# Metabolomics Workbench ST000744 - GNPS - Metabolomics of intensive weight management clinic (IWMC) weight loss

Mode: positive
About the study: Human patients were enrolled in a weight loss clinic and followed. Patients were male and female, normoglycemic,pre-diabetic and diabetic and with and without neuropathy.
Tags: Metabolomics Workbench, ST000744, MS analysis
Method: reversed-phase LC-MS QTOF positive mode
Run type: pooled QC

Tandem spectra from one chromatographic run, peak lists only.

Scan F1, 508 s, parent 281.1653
m_z <- c(93.034, 121.032, 122.030, 123.034, 149.023, 150.027, 151.029, 205.088, 206.091, 207.092, 281.165)
intensity <- c(23, 27, 26, 35, 597, 777, 1000, 47, 65, 170, 259)

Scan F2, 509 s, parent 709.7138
m_z <- c(59.062, 88.113, 236.240, 264.270, 282.276, 313.272, 431.242, 604.608, 622.617, 632.617, 644.567, 644.607, 707.411, 709.714)
intensity <- c(5, 177, 12, 30, 5, 5, 9, 143, 47, 9, 6, 13, 6, 1000)

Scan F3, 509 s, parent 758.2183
m_z <- c(147.065, 184.073, 207.033, 221.085, 266.999, 281.052, 295.101, 326.966, 341.018, 355.070, 369.123, 415.036, 429.089, 503.108, 741.191, 758.221)
intensity <- c(19, 32, 16, 38, 11, 177, 10, 17, 81, 56, 5, 57, 99, 145, 5, 1000)

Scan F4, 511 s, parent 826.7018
m_z <- c(184.072, 264.269, 278.282, 282.284, 292.305, 628.602, 628.638, 630.661, 646.647, 767.586, 808.703, 826.690)
intensity <- c(36, 87, 53, 17, 18, 17, 54, 34, 351, 35, 769, 1000)

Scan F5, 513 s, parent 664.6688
m_z <- c(59.063, 278.285, 279.287, 280.290, 384.148, 440.210, 495.268, 496.266, 551.323, 552.330, 607.393, 608.391, 628.628, 629.534, 646.640, 647.546, 647.664, 664.668)
intensity <- c(77, 32, 41, 19, 12, 20, 30, 70, 21, 113, 18, 148, 28, 35, 314, 23, 20, 1000)

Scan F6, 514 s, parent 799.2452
m_z <- c(59.064, 149.027, 167.036, 184.074, 279.163, 337.270, 337.280, 338.278, 391.288, 392.287, 571.461, 659.623, 695.612, 737.400, 781.663, 781.675, 797.109, 799.249)
intensity <- c(60, 94, 51, 429, 33, 54, 36, 45, 294, 306, 51, 57, 79, 27, 34, 21, 21, 1000)

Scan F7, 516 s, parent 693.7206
m_z <- c(88.112, 301.142, 302.144, 303.149, 337.268, 339.293, 395.347, 413.266, 414.268, 415.267, 579.527, 606.602, 606.631, 658.583, 675.642, 675.658, 676.589, 693.711)
intensity <- c(224, 244, 268, 178, 110, 104, 89, 378, 847, 768, 303, 100, 100, 558, 147, 126, 142, 1000)

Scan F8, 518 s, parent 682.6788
m_z <- c(59.063, 369.352, 440.187, 441.206, 496.287, 497.273, 552.328, 553.344, 608.407, 609.381, 609.402, 609.430, 619.629, 622.299, 633.600, 647.610, 665.460, 682.673)
intensity <- c(97, 28, 26, 40, 32, 118, 44, 122, 83, 56, 82, 36, 42, 39, 48, 27, 727, 1000)

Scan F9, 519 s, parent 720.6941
m_z <- c(59.063, 59.083, 184.077, 247.247, 273.266, 317.200, 335.214, 369.354, 579.537, 601.620, 644.646, 660.629, 688.661, 703.474, 703.553, 703.605, 703.674, 720.697)
intensity <- c(40, 8, 9, 8, 8, 29, 7, 78, 180, 12, 14, 19, 10, 33, 45, 10, 17, 1000)

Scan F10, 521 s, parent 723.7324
m_z <- c(88.113, 250.251, 264.268, 319.229, 369.349, 370.356, 551.334, 607.396, 618.624, 636.632, 663.455, 670.569, 688.573, 688.691, 706.489, 706.526, 706.586, 723.729)
intensity <- c(169, 14, 28, 13, 102, 155, 24, 17, 132, 65, 132, 15, 23, 20, 29, 16, 15, 1000)

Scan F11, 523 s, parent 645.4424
m_z <- c(262.254, 345.169, 369.352, 382.404, 589.347, 589.374, 589.396, 627.589, 627.646, 643.379, 645.439)
intensity <- c(17, 12, 10, 6, 5, 7, 7, 9, 31, 17, 1000)

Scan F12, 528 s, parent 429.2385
m_z <- c(88.112, 121.100, 137.092, 149.098, 163.113, 165.090, 175.112, 177.097, 187.112, 191.107, 205.126, 219.142, 289.206, 303.231, 373.304, 383.329, 411.264, 429.233)
intensity <- c(41, 23, 18, 81, 117, 524, 34, 68, 78, 61, 84, 115, 18, 68, 40, 20, 42, 1000)

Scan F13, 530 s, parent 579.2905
m_z <- c(301.141, 579.293)
intensity <- c(1000, 178)

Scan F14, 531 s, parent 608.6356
m_z <- c(268.299, 286.308, 340.357, 590.616, 591.553, 591.589, 608.634)
intensity <- c(231, 35, 78, 334, 7, 10, 1000)

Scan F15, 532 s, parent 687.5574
m_z <- c(149.024, 150.027, 167.036, 205.085, 261.150, 279.156, 280.166, 391.266, 391.287, 392.287, 409.320, 432.104, 523.473, 652.490, 652.551, 652.620, 670.427, 687.554)
intensity <- c(76, 14, 17, 23, 14, 44, 52, 12, 102, 131, 14, 14, 24, 22, 9, 15, 13, 1000)

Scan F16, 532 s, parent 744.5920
m_z <- c(97.102, 111.088, 184.070, 197.082, 309.270, 311.280, 311.293, 353.361, 369.347, 471.375, 499.378, 521.476, 603.519, 603.560, 686.661, 727.559, 727.644, 744.589)
intensity <- c(6, 7, 115, 55, 46, 45, 22, 37, 19, 129, 44, 158, 65, 65, 69, 106, 53, 1000)

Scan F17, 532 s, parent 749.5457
m_z <- c(59.063, 264.269, 432.351, 433.356, 507.391, 602.624, 614.630, 632.635, 650.645, 671.579, 689.587, 731.610)
intensity <- c(46, 150, 142, 158, 24, 21, 37, 1000, 365, 72, 45, 64)

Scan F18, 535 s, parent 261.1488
m_z <- c(98.976, 99.979, 140.003, 141.003, 158.999, 159.999, 160.043, 188.148)
intensity <- c(1000, 592, 118, 296, 377, 505, 631, 68)

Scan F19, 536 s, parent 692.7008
m_z <- c(59.063, 301.139, 302.144, 307.262, 393.339, 412.944, 413.265, 414.268, 674.649, 675.628, 692.700)
intensity <- c(56, 156, 94, 19, 21, 12, 354, 548, 28, 20, 1000)

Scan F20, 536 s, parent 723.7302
m_z <- c(59.063, 74.097, 88.113, 264.266, 320.235, 369.347, 370.360, 439.215, 495.259, 551.328, 607.397, 632.629, 635.623, 650.632, 663.450, 664.456, 706.507, 723.734)
intensity <- c(41, 38, 62, 26, 20, 50, 57, 24, 56, 61, 149, 149, 23, 80, 613, 29, 73, 1000)

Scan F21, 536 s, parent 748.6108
m_z <- c(86.077, 184.074, 369.357, 432.344, 640.566, 670.571, 731.537, 731.640, 731.705, 748.612)
intensity <- c(12, 45, 17, 117, 5, 11, 6, 6, 6, 1000)

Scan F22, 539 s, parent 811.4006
m_z <- c(184.072, 185.076, 600.503, 693.351, 709.378, 751.608, 809.004, 811.404)
intensity <- c(158, 16, 11, 16, 334, 9, 9, 1000)

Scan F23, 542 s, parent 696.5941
m_z <- c(293.210, 311.222, 339.299, 369.352, 370.351, 423.349, 439.384, 440.420, 495.430, 579.526, 581.543, 591.515, 647.617, 661.597, 678.670, 679.533, 679.566, 696.601)
intensity <- c(132, 49, 61, 570, 49, 82, 36, 74, 46, 64, 473, 36, 43, 116, 449, 35, 44, 1000)

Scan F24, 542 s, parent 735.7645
m_z <- c(185.074, 239.225, 367.220, 436.354, 437.358, 437.377, 438.362, 461.364, 462.364, 464.377, 548.483, 575.497, 576.506, 634.642, 634.682, 700.598, 718.604, 735.758)
intensity <- c(22, 23, 45, 59, 64, 31, 153, 81, 200, 34, 30, 193, 1000, 61, 21, 41, 83, 113)

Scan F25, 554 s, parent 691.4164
m_z <- c(301.142, 413.268, 691.419)
intensity <- c(312, 1000, 358)

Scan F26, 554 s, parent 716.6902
m_z <- c(59.063, 714.458, 716.691)
intensity <- c(166, 8, 1000)

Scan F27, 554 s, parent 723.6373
m_z <- c(59.063, 88.113, 339.292, 340.294, 495.264, 495.284, 551.324, 578.524, 607.385, 607.408, 660.668, 663.453, 664.656, 665.629, 688.640, 706.459, 706.586, 723.639)
intensity <- c(61, 28, 13, 12, 27, 14, 39, 12, 38, 13, 12, 182, 17, 11, 31, 15, 15, 1000)

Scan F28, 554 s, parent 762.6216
m_z <- c(184.075, 343.257, 463.378, 465.394, 491.410, 517.421, 519.445, 545.455, 547.474, 573.487, 601.522, 680.623, 702.602, 745.638)
intensity <- c(38, 21, 67, 196, 115, 21, 70, 80, 43, 101, 67, 1000, 62, 44)

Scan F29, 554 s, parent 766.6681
m_z <- c(88.112, 102.129, 107.966, 247.200, 466.382, 661.666, 665.458, 665.658, 679.693, 680.604, 680.631, 681.623, 684.622, 704.589, 704.619, 749.517, 749.610, 766.676)
intensity <- c(154, 25, 28, 20, 15, 18, 31, 35, 18, 48, 24, 641, 22, 49, 18, 93, 47, 1000)

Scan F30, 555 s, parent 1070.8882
m_z <- c(413.263, 414.272, 663.449, 680.621, 680.671, 1070.890)
intensity <- c(760, 20, 75, 734, 21, 1000)

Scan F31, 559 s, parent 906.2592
m_z <- c(207.032, 221.084, 266.999, 281.051, 295.103, 341.019, 355.070, 400.983, 415.037, 429.088, 489.055, 503.107, 577.129, 651.150, 889.233, 906.259)
intensity <- c(8, 28, 7, 32, 11, 41, 101, 5, 9, 154, 5, 14, 5, 5, 13, 1000)

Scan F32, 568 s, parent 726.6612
m_z <- c(88.112, 326.305, 453.388, 467.392, 467.415, 481.423, 495.443, 509.451, 509.490, 523.472, 543.515, 585.537, 685.409, 685.450, 685.477, 691.645, 709.695, 726.668)
intensity <- c(38, 9, 41, 23, 78, 146, 90, 96, 12, 10, 16, 13, 9, 48, 9, 9, 19, 1000)

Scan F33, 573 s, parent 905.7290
m_z <- c(59.063, 88.114, 281.053, 355.068, 429.088, 605.506, 606.513, 623.492, 820.668, 823.659, 845.613, 846.651, 847.674, 889.223)
intensity <- c(522, 161, 195, 594, 1000, 194, 146, 148, 313, 237, 143, 292, 293, 264)

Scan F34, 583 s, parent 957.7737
m_z <- c(59.064, 88.113, 89.118, 637.471, 872.677, 875.695, 875.732, 897.651, 897.686, 899.687, 899.721, 913.676)
intensity <- c(295, 1000, 193, 156, 402, 363, 215, 217, 708, 170, 594, 474)

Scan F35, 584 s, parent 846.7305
m_z <- c(545.447, 546.452, 547.452, 547.474, 548.465, 549.475, 550.478, 551.472, 573.455, 575.494, 600.499, 601.513, 603.534, 744.632, 745.620, 811.689, 829.700, 846.729)
intensity <- c(18, 14, 21, 27, 56, 73, 38, 17, 14, 15, 26, 18, 15, 27, 23, 17, 190, 1000)

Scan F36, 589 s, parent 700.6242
m_z <- c(199.150, 205.196, 233.221, 257.223, 259.253, 367.330, 369.360, 385.339, 403.341, 403.364, 580.530, 580.560, 602.515, 647.576, 665.605, 683.568, 698.267, 700.618)
intensity <- c(21, 27, 23, 24, 24, 512, 36, 238, 30, 110, 135, 90, 142, 58, 29, 30, 40, 1000)

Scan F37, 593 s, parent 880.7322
m_z <- c(135.117, 149.132, 163.147, 177.163, 197.080, 237.111, 263.127, 535.473, 559.472, 561.490, 575.506, 623.496, 625.518, 645.491, 845.697, 862.787, 863.691, 880.724)
intensity <- c(11, 14, 9, 10, 193, 20, 12, 62, 12, 16, 14, 14, 10, 10, 13, 12, 218, 1000)

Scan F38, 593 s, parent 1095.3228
m_z <- c(59.061, 269.005, 849.690, 849.711, 850.686, 851.718, 873.689, 1078.692, 1095.329)
intensity <- c(24, 14, 51, 8, 25, 34, 17, 19, 1000)

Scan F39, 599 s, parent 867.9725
m_z <- c(523.470, 549.496, 551.491, 552.498, 563.798, 564.799, 577.517, 578.518, 579.533, 580.543, 595.471, 597.471, 611.868, 612.886, 623.503, 833.702, 851.688, 851.735)
intensity <- c(1000, 85, 64, 85, 200, 147, 87, 79, 131, 108, 231, 80, 146, 81, 403, 63, 193, 89)

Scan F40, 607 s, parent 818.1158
m_z <- c(184.072, 185.073, 520.547, 521.448, 545.437, 577.513, 800.767, 800.800, 801.672)
intensity <- c(706, 74, 687, 1000, 128, 789, 775, 465, 155)

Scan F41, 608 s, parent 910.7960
m_z <- c(563.498, 564.510, 565.509, 587.504, 597.486, 599.507, 601.524, 611.501, 613.515, 615.535, 625.516, 630.613, 637.517, 651.515, 852.712, 875.743, 892.839, 893.753)
intensity <- c(174, 426, 376, 322, 155, 199, 149, 222, 944, 279, 344, 136, 79, 110, 199, 126, 470, 1000)

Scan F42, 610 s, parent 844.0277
m_z <- c(545.469, 547.449, 547.484, 571.463, 573.470, 573.494, 577.507, 825.819)
intensity <- c(209, 140, 279, 571, 143, 1000, 430, 857)

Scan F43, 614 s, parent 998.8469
m_z <- c(88.113, 102.093, 144.102, 311.235, 339.290, 623.503, 625.515, 649.516, 651.536, 653.549, 677.551, 699.536, 725.551, 938.741, 981.791)
intensity <- c(73, 96, 64, 47, 56, 190, 75, 141, 390, 1000, 148, 164, 173, 54, 418)

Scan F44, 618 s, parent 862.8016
m_z <- c(561.486, 562.490, 563.495, 564.505, 565.511, 574.492, 575.496, 576.507, 577.512, 588.507, 589.508, 590.520, 591.527, 602.526, 603.523, 604.537, 605.540, 845.749)
intensity <- c(178, 700, 1000, 863, 977, 161, 352, 427, 567, 489, 658, 178, 230, 461, 708, 206, 292, 386)

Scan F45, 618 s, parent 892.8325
m_z <- c(59.063, 88.113, 575.502, 577.513, 579.538, 605.553, 619.525, 875.735, 875.781, 892.824)
intensity <- c(6, 177, 17, 106, 14, 29, 7, 6, 5, 1000)

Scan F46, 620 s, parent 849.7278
m_z <- c(239.236, 263.237, 313.273, 314.277, 548.476, 549.486, 550.489, 551.501, 552.504, 575.501, 576.505, 577.516, 578.519, 603.534, 604.538, 814.731, 832.748, 847.061)
intensity <- c(38, 40, 42, 25, 29, 543, 702, 469, 623, 704, 1000, 409, 571, 130, 304, 31, 138, 54)

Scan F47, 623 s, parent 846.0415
m_z <- c(546.543, 549.481, 560.558, 563.498, 573.475, 575.513, 589.602)
intensity <- c(363, 1000, 276, 322, 465, 140, 188)

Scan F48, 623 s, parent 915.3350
m_z <- c(59.063, 609.866, 610.872, 611.879, 612.885, 613.891, 614.893, 915.332)
intensity <- c(17, 77, 587, 625, 435, 184, 29, 1000)

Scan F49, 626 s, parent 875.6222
m_z <- c(263.237, 313.274, 551.503, 552.507, 573.487, 574.491, 575.502, 576.505, 577.517, 578.520, 580.536, 601.518, 602.521, 603.535, 604.536, 840.752, 858.763, 872.989)
intensity <- c(59, 45, 42, 65, 45, 86, 657, 915, 645, 891, 62, 674, 1000, 103, 230, 71, 370, 53)

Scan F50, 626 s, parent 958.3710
m_z <- c(59.062, 88.113, 102.129, 575.504, 576.506, 577.524, 578.521, 589.517, 601.522, 602.520, 603.521, 604.562, 610.886, 611.859, 858.787, 941.808, 955.802, 958.370)
intensity <- c(30, 79, 145, 20, 36, 41, 39, 18, 16, 41, 10, 21, 15, 9, 12, 11, 10, 1000)

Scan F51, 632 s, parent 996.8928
m_z <- c(88.113, 136.016, 137.070, 936.793, 996.885)
intensity <- c(138, 12, 6, 16, 1000)

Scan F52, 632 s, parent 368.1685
m_z <- c(88.113, 89.114, 90.118, 101.064, 102.095, 102.129, 222.803, 222.917, 227.196, 248.961, 260.248, 333.283)
intensity <- c(1000, 573, 23, 98, 148, 49, 109, 109, 221, 115, 39, 134)

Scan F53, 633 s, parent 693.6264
m_z <- c(147.116, 149.129, 161.131, 234.230, 244.209, 259.240, 369.353, 370.356, 371.359, 372.363, 676.603, 693.629)
intensity <- c(29, 20, 24, 28, 21, 20, 234, 873, 1000, 377, 52, 714)

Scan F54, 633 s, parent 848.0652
m_z <- c(548.475, 548.498, 549.481, 549.515, 550.505, 551.498, 552.497, 574.477, 574.509, 575.503, 576.488, 576.552, 577.514, 577.525, 601.516, 602.507, 760.596, 830.823)
intensity <- c(248, 102, 482, 217, 77, 342, 77, 91, 209, 1000, 314, 52, 183, 26, 53, 53, 30, 141)

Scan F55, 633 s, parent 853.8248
m_z <- c(550.488, 551.499, 552.506, 553.511, 554.512, 577.518, 578.522, 579.525, 580.528, 581.540, 582.547)
intensity <- c(20, 119, 342, 570, 417, 115, 522, 1000, 856, 23, 22)

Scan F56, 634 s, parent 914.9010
m_z <- c(264.269, 565.518, 577.514, 589.526, 591.535, 601.516, 603.535, 613.520, 614.625, 615.534, 617.549, 627.533, 629.556, 632.634, 634.651, 641.551, 896.881, 897.789)
intensity <- c(104, 63, 67, 62, 297, 419, 125, 61, 99, 617, 431, 279, 70, 90, 99, 128, 1000, 273)

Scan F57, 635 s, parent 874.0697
m_z <- c(265.250, 313.279, 573.487, 574.493, 575.502, 576.506, 576.606, 577.517, 578.541, 594.643, 599.513, 600.500, 601.517, 602.529, 603.532, 856.753, 856.839, 857.762)
intensity <- c(37, 34, 37, 173, 1000, 556, 36, 637, 33, 36, 139, 313, 860, 55, 135, 179, 50, 144)

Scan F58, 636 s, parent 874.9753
m_z <- c(263.236, 575.501, 576.508, 577.518, 601.517, 603.531, 839.750, 857.756)
intensity <- c(26, 1000, 27, 845, 995, 122, 21, 126)

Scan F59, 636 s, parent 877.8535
m_z <- c(265.252, 266.256, 339.289, 575.503, 576.505, 577.516, 578.519, 579.532, 580.535, 603.532, 604.536, 605.551, 606.549, 860.777, 875.004)
intensity <- c(46, 23, 22, 178, 315, 767, 1000, 168, 278, 602, 875, 31, 71, 152, 47)

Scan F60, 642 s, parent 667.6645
m_z <- c(147.117, 161.132, 243.210, 369.352, 370.356)
intensity <- c(29, 31, 23, 742, 1000)

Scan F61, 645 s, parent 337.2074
m_z <- c(59.063, 161.094, 279.089)
intensity <- c(1000, 22, 66)

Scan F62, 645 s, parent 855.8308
m_z <- c(551.500, 552.506, 553.508, 554.509, 579.535, 580.537, 581.540, 582.540)
intensity <- c(85, 317, 561, 401, 76, 521, 1000, 911)

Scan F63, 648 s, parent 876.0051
m_z <- c(263.233, 264.239, 575.501, 576.505, 577.520, 578.523, 579.524, 601.514, 602.522, 603.532, 603.569, 604.536, 858.730, 858.762, 858.813)
intensity <- c(29, 21, 469, 961, 643, 835, 41, 365, 1000, 225, 22, 114, 30, 97, 23)

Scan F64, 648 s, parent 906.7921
m_z <- c(265.252, 577.518, 578.522, 579.524, 603.534, 604.537, 605.542, 606.552, 607.556, 608.568, 609.570, 631.563, 632.569, 633.576, 889.813, 903.944)
intensity <- c(21, 177, 102, 101, 251, 705, 898, 931, 1000, 88, 99, 33, 117, 252, 109, 39)

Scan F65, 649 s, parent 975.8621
m_z <- c(88.113, 89.117, 874.743, 874.794, 972.815)
intensity <- c(1000, 97, 66, 50, 50)

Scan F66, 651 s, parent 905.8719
m_z <- c(575.501, 576.506, 577.518, 578.524, 603.536, 604.539, 605.551, 606.554, 607.567, 608.569, 631.565, 632.568, 888.806)
intensity <- c(22, 37, 36, 70, 404, 759, 513, 1000, 83, 166, 57, 133, 49)

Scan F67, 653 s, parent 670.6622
m_z <- c(147.117, 161.131, 369.352, 370.355, 371.359)
intensity <- c(22, 26, 408, 1000, 705)

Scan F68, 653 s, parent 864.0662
m_z <- c(563.539, 564.543, 577.519, 578.523, 589.552, 590.555, 604.532, 846.799)
intensity <- c(405, 887, 104, 220, 397, 1000, 41, 240)

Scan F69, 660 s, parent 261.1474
m_z <- c(95.084, 98.976, 99.980, 119.089, 124.021, 141.000, 141.007, 149.130, 156.982, 159.030, 160.000, 160.034, 163.150, 174.978)
intensity <- c(39, 1000, 80, 130, 177, 142, 47, 146, 100, 452, 151, 50, 203, 105)

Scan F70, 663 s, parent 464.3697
m_z <- c(74.098, 88.109, 102.133, 227.042, 302.136, 342.020, 343.015, 391.294, 429.087, 431.094, 447.107, 447.256, 464.370)
intensity <- c(510, 20, 43, 21, 25, 52, 183, 42, 59, 88, 30, 135, 1000)

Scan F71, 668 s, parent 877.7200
m_z <- c(265.253, 576.505, 577.517, 578.518, 579.532, 580.534, 603.534, 604.537, 860.779)
intensity <- c(25, 49, 548, 1000, 30, 35, 262, 630, 59)

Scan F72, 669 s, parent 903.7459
m_z <- c(576.507, 577.523, 578.529, 601.514, 601.537, 602.523, 603.536, 604.538, 605.553, 606.552, 630.547, 886.797, 900.919, 903.740)
intensity <- c(16, 12, 17, 37, 14, 94, 275, 543, 43, 85, 29, 43, 12, 1000)

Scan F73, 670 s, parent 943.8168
m_z <- c(369.353, 370.351, 577.520, 578.520, 601.509, 601.535, 602.529, 604.539, 643.608, 644.604, 645.613, 646.622, 669.606, 670.604, 672.615, 672.640, 926.848, 926.881)
intensity <- c(53, 37, 37, 49, 47, 51, 81, 76, 453, 1000, 235, 570, 44, 224, 43, 127, 229, 177)

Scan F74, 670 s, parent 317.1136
m_z <- c(88.116, 256.949, 256.965, 256.984, 257.243, 258.250, 299.155, 317.117)
intensity <- c(41, 20, 35, 30, 20, 40, 54, 1000)
